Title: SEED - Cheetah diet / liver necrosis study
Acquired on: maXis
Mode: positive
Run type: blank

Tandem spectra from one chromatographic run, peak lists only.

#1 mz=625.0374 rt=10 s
tall, > 30 %: 622.0285
medium, 10–30 %: 540.0067, 623.0314
short, ≤ 10 %: 331.9536, 393.9710, 413.9775, 415.9740, 455.9886, 475.9944, 477.9895, 541.0104, 558.0170

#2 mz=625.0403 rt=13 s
tall, > 30 %: 622.0288
medium, 10–30 %: 540.0062, 623.0320
short, ≤ 10 %: 331.9524, 393.9707, 413.9768, 415.9719, 455.9886, 475.9928, 477.9901, 541.0088, 558.0169

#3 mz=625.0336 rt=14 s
tall, > 30 %: 622.0289
medium, 10–30 %: 540.0057, 623.0319
short, ≤ 10 %: 331.9539, 393.9727, 413.9762, 415.9734, 455.9875, 475.9940, 477.9899, 541.0085, 558.0165

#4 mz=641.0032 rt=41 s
tall, > 30 %: 602.0172

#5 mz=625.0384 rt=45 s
tall, > 30 %: 622.0286
medium, 10–30 %: 540.0067, 623.0318
short, ≤ 10 %: 331.9534, 393.9702, 413.9769, 415.9720, 455.9887, 475.9938, 477.9890, 541.0085, 558.0173

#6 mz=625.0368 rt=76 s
tall, > 30 %: 622.0292
medium, 10–30 %: 540.0067, 623.0320
short, ≤ 10 %: 331.9550, 393.9705, 413.9774, 415.9718, 455.9863, 475.9944, 477.9899, 541.0096, 558.0176

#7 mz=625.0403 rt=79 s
tall, > 30 %: 622.0290
medium, 10–30 %: 540.0074, 623.0320
short, ≤ 10 %: 331.9528, 351.9607, 393.9717, 413.9775, 415.9752, 455.9890, 475.9953, 477.9889, 541.0108, 558.0172

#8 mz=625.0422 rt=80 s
tall, > 30 %: 622.0288
medium, 10–30 %: 540.0062, 623.0319
short, ≤ 10 %: 331.9544, 351.9605, 393.9710, 413.9776, 415.9709, 455.9871, 475.9955, 477.9904, 541.0082, 558.0182

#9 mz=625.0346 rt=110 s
tall, > 30 %: 622.0289
medium, 10–30 %: 540.0065, 623.0323
short, ≤ 10 %: 331.9532, 351.9593, 393.9715, 413.9790, 415.9731, 455.9870, 475.9960, 477.9900, 541.0095, 558.0166

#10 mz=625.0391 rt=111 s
tall, > 30 %: 622.0292
medium, 10–30 %: 540.0073, 623.0322
short, ≤ 10 %: 331.9553, 351.9614, 393.9716, 413.9771, 415.9725, 455.9911, 475.9937, 477.9898, 541.0103, 558.0184

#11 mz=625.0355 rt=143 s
tall, > 30 %: 622.0292
medium, 10–30 %: 540.0061, 623.0322
short, ≤ 10 %: 331.9541, 351.9602, 393.9703, 413.9763, 415.9715, 455.9890, 475.9952, 477.9890, 541.0100, 558.0178

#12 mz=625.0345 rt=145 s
tall, > 30 %: 622.0289
medium, 10–30 %: 540.0064, 623.0316
short, ≤ 10 %: 331.9551, 351.9610, 393.9698, 413.9774, 415.9719, 455.9882, 475.9940, 477.9902, 541.0070, 558.0195

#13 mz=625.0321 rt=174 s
tall, > 30 %: 622.0285
medium, 10–30 %: 540.0064, 623.0321
short, ≤ 10 %: 331.9547, 351.9595, 393.9712, 413.9770, 415.9731, 455.9881, 475.9941, 477.9892, 541.0070, 558.0170

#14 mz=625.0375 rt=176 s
tall, > 30 %: 622.0286
medium, 10–30 %: 540.0061, 623.0320
short, ≤ 10 %: 331.9539, 393.9714, 413.9776, 415.9720, 455.9870, 475.9947, 477.9906, 541.0082, 558.0172

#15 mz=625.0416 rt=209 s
tall, > 30 %: 622.0292
medium, 10–30 %: 540.0067, 623.0323
short, ≤ 10 %: 331.9539, 351.9608, 393.9696, 413.9766, 415.9733, 455.9878, 475.9944, 477.9891, 541.0090, 558.0156

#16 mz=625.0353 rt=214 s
tall, > 30 %: 622.0290
medium, 10–30 %: 540.0066, 623.0323
short, ≤ 10 %: 331.9521, 393.9706, 413.9784, 415.9724, 455.9880, 475.9922, 477.9899, 541.0101, 558.0169

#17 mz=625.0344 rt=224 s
tall, > 30 %: 622.0289
medium, 10–30 %: 540.0058, 623.0319
short, ≤ 10 %: 331.9549, 351.9588, 393.9725, 413.9786, 415.9745, 455.9874, 475.9953, 477.9903, 541.0092, 558.0162

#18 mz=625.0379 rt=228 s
tall, > 30 %: 622.0291
medium, 10–30 %: 540.0070, 623.0316
short, ≤ 10 %: 331.9564, 393.9717, 413.9772, 415.9759, 455.9889, 475.9955, 477.9903, 541.0097, 558.0165

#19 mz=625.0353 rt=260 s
tall, > 30 %: 622.0291
medium, 10–30 %: 540.0066, 623.0314
short, ≤ 10 %: 331.9552, 393.9713, 413.9760, 415.9726, 455.9877, 475.9935, 477.9907, 541.0084, 558.0175

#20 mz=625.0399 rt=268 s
tall, > 30 %: 622.0290
medium, 10–30 %: 540.0068, 623.0313
short, ≤ 10 %: 331.9528, 393.9708, 413.9792, 415.9726, 455.9868, 475.9938, 477.9887, 541.0055, 558.0165

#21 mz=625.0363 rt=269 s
tall, > 30 %: 622.0286
medium, 10–30 %: 540.0064, 623.0320
short, ≤ 10 %: 331.9539, 351.9617, 393.9699, 413.9777, 415.9716, 455.9898, 475.9933, 477.9890, 541.0115, 558.0168

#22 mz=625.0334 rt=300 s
tall, > 30 %: 622.0290
medium, 10–30 %: 540.0067, 623.0321
short, ≤ 10 %: 331.9535, 351.9599, 393.9712, 413.9771, 415.9726, 455.9882, 475.9960, 477.9896, 541.0071, 558.0179

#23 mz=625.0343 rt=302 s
tall, > 30 %: 622.0289
medium, 10–30 %: 540.0062, 623.0322
short, ≤ 10 %: 331.9548, 351.9627, 393.9709, 413.9770, 415.9718, 455.9886, 475.9942, 477.9890, 541.0096, 558.0164

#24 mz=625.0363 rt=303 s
tall, > 30 %: 622.0288
medium, 10–30 %: 540.0059, 623.0316
short, ≤ 10 %: 331.9539, 393.9713, 413.9776, 415.9723, 455.9879, 475.9945, 477.9903, 541.0101, 558.0181

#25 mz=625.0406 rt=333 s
tall, > 30 %: 622.0287
medium, 10–30 %: 540.0065, 623.0315
short, ≤ 10 %: 331.9555, 393.9715, 413.9790, 415.9736, 455.9880, 475.9939, 477.9902, 541.0089, 558.0156

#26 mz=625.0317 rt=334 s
tall, > 30 %: 622.0284
medium, 10–30 %: 540.0059, 623.0322
short, ≤ 10 %: 331.9536, 393.9694, 413.9787, 415.9742, 455.9878, 475.9943, 477.9889, 541.0078, 558.0182

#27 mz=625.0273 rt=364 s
tall, > 30 %: 622.0289
medium, 10–30 %: 540.0060, 623.0312
short, ≤ 10 %: 331.9545, 393.9696, 413.9775, 415.9716, 455.9868, 475.9915, 477.9890, 541.0109, 558.0160

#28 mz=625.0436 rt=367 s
tall, > 30 %: 622.0295
medium, 10–30 %: 540.0069, 623.0322
short, ≤ 10 %: 331.9540, 351.9608, 393.9700, 413.9764, 415.9748, 455.9886, 475.9937, 477.9894, 541.0113, 558.0167

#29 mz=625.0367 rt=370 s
tall, > 30 %: 622.0286
medium, 10–30 %: 540.0063, 623.0319
short, ≤ 10 %: 331.9541, 393.9695, 413.9796, 415.9722, 455.9882, 475.9930, 477.9888, 541.0123, 558.0159

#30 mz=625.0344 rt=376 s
tall, > 30 %: 622.0288
medium, 10–30 %: 540.0059, 623.0322
short, ≤ 10 %: 331.9549, 351.9604, 393.9679, 413.9781, 415.9713, 455.9855, 475.9938, 477.9887, 541.0106, 558.0186

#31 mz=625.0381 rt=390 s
tall, > 30 %: 622.0286
medium, 10–30 %: 540.0067, 623.0310
short, ≤ 10 %: 331.9543, 393.9695, 413.9756, 415.9747, 455.9872, 475.9944, 477.9906, 541.0106, 558.0173

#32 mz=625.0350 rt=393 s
tall, > 30 %: 622.0283
medium, 10–30 %: 540.0057, 623.0318
short, ≤ 10 %: 331.9535, 393.9706, 413.9761, 415.9746, 455.9898, 475.9934, 477.9897, 541.0089, 558.0156

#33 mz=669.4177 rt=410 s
tall, > 30 %: 669.4178
medium, 10–30 %: 622.0248
short, ≤ 10 %: 311.2951, 623.0330

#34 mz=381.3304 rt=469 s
tall, > 30 %: 381.3296
medium, 10–30 %: 129.0480, 145.0445, 363.3214
short, ≤ 10 %: 111.0374, 113.0168, 347.2836, 361.2948, 364.3191, 365.2936

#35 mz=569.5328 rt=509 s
tall, > 30 %: 569.5346
short, ≤ 10 %: 99.0626, 117.0720, 131.0891, 184.8875, 311.2913, 317.2531, 331.2997, 551.5233, 552.5249, 566.6293, 567.6212

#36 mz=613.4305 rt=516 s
tall, > 30 %: 613.4290
medium, 10–30 %: 162.9047, 255.2327, 283.2631
short, ≤ 10 %: 311.2939, 475.1531, 476.1642

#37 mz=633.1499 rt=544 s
tall, > 30 %: 633.1498
short, ≤ 10 %: 73.0476, 169.0502, 223.0629, 224.0651, 225.0474, 226.0423, 227.0440, 268.0002, 268.9930, 270.9894, 281.0558, 283.0421, 283.2653, 285.0064, 287.0076, 299.0602, 300.0605, 301.0589, 311.2933, 355.0724, 356.0736, 357.0668, 358.0660, 359.0280, 360.0345, 361.0284, 371.0987, 372.1031, 431.0865

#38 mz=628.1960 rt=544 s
tall, > 30 %: 223.0630, 285.0106, 299.0617, 355.0700, 356.0720, 359.0269
medium, 10–30 %: 224.0627, 225.0443, 266.9994, 281.0517, 286.0089, 300.0599, 341.0193, 357.0685, 371.1016, 372.1054
short, ≤ 10 %: 73.0486, 91.0571, 149.0440, 167.0555, 207.0328, 226.0435, 227.0456, 268.9822, 282.0470, 287.0099, 297.0825, 301.0609, 303.0176, 358.0682, 360.0295, 361.0228, 373.0947, 429.0894, 430.0885, 445.1142

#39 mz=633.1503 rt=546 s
tall, > 30 %: 633.1503
short, ≤ 10 %: 167.0538, 184.8941, 223.0659, 224.0683, 225.0598, 267.9948, 268.9978, 283.0465, 283.2625, 285.0034, 287.0057, 299.0606, 301.0608, 302.0592, 311.2973, 344.0032, 355.0688, 356.0676, 357.0736, 358.0654, 360.0256, 373.1003, 628.6653, 631.4429

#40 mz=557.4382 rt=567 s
tall, > 30 %: 557.4385
short, ≤ 10 %: 80.9509, 280.2664, 282.2800, 283.2629, 555.4161
